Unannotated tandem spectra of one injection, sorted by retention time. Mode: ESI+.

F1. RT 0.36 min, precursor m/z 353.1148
309.117[1000]; 160.037[762]; 174.052[535]; 275.200[368]; 128.048[341];
336.099[262]; 263.113[182]; 177.068[162]; 161.040[140]; 176.064[128];
217.057[113]; 114.033[110]; 270.820[97]; 112.892[95]; 335.094[86];
114.889[84]; 177.095[81]; 246.776[62]

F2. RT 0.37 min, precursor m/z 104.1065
104.105[1000]; 60.081[290]; 58.067[198]; 59.074[16]

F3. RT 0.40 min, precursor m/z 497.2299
497.235[1000]; 316.920[482]; 136.939[425]; 218.942[298]; 234.916[206];
398.925[161]; 300.946[138]; 332.896[96]; 414.900[26]

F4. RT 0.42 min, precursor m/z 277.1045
112.895[1000]; 136.940[66]; 178.949[34]; 120.966[25]; 194.990[23]

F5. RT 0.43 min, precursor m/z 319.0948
319.098[1000]; 138.938[431]; 136.939[268]; 220.941[237]; 236.915[138];
218.942[130]; 220.899[35]; 234.919[34]; 274.908[15]; 122.923[14];
112.895[12]; 94.931[11]

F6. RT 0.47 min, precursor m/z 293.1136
293.115[1000]; 112.895[374]; 136.939[53]; 180.099[40]; 211.077[28];
232.920[27]; 247.168[26]; 237.123[24]; 149.023[19]; 96.926[18];
169.095[18]; 172.908[17]; 131.082[16]; 232.980[15]; 276.174[15];
195.978[14]; 275.193[13]; 233.161[12]

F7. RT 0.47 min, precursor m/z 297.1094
149.023[1000]; 150.025[928]; 280.165[453]; 133.064[405]; 206.090[236];
205.088[126]; 223.019[113]; 209.056[96]; 239.162[84]; 121.105[82];
279.117[81]; 105.068[81]; 222.988[72]; 138.936[64]; 59.062[63];
114.891[62]; 279.042[61]; 199.130[60]

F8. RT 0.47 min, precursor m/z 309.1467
309.149[1000]; 112.895[327]; 136.940[100]; 210.872[91]; 248.939[62];
291.172[56]; 226.986[54]; 263.156[44]; 207.100[38]; 249.024[36];
263.167[30]; 234.921[27]; 291.145[26]; 226.004[22]; 135.083[21];
59.058[21]; 174.059[19]; 128.051[19]

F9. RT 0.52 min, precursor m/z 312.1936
312.193[1000]; 295.191[964]; 221.115[299]; 239.128[272]; 193.124[127];
149.022[96]; 238.117[91]; 277.179[79]; 165.056[70]; 294.228[63];
277.083[62]; 175.110[59]; 205.089[57]; 277.219[48]; 259.080[48];
137.060[47]; 161.094[46]; 210.123[44]

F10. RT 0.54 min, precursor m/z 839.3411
453.167[1000]; 425.135[371]; 839.337[147]

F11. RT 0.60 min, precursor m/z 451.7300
416.315[1000]; 398.311[939]; 434.319[857]; 434.334[694]; 443.300[495];
433.353[490]; 380.303[459]; 149.131[287]; 433.324[245]; 210.179[170];
434.347[123]; 417.297[120]; 149.022[72]; 136.947[69]

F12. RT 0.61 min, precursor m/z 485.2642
485.265[1000]; 71.062[292]; 468.350[28]; 450.356[15]; 468.325[14];
284.181[14]; 283.174[14]; 101.060[12]; 467.367[11]; 417.232[10];
467.270[9]; 425.139[9]; 468.312[9]; 69.048[7]; 443.229[7]

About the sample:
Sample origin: Homo sapiens
Medium: delipidated serum DMEM
Treatment: oleic acid 200 uM
Time: 24 h
Strain: HuH-7 Lok
Genotype: empty vector control
Method: positive mode QTOF lipidomics
Material: cultured hepatoma cells
Dataset: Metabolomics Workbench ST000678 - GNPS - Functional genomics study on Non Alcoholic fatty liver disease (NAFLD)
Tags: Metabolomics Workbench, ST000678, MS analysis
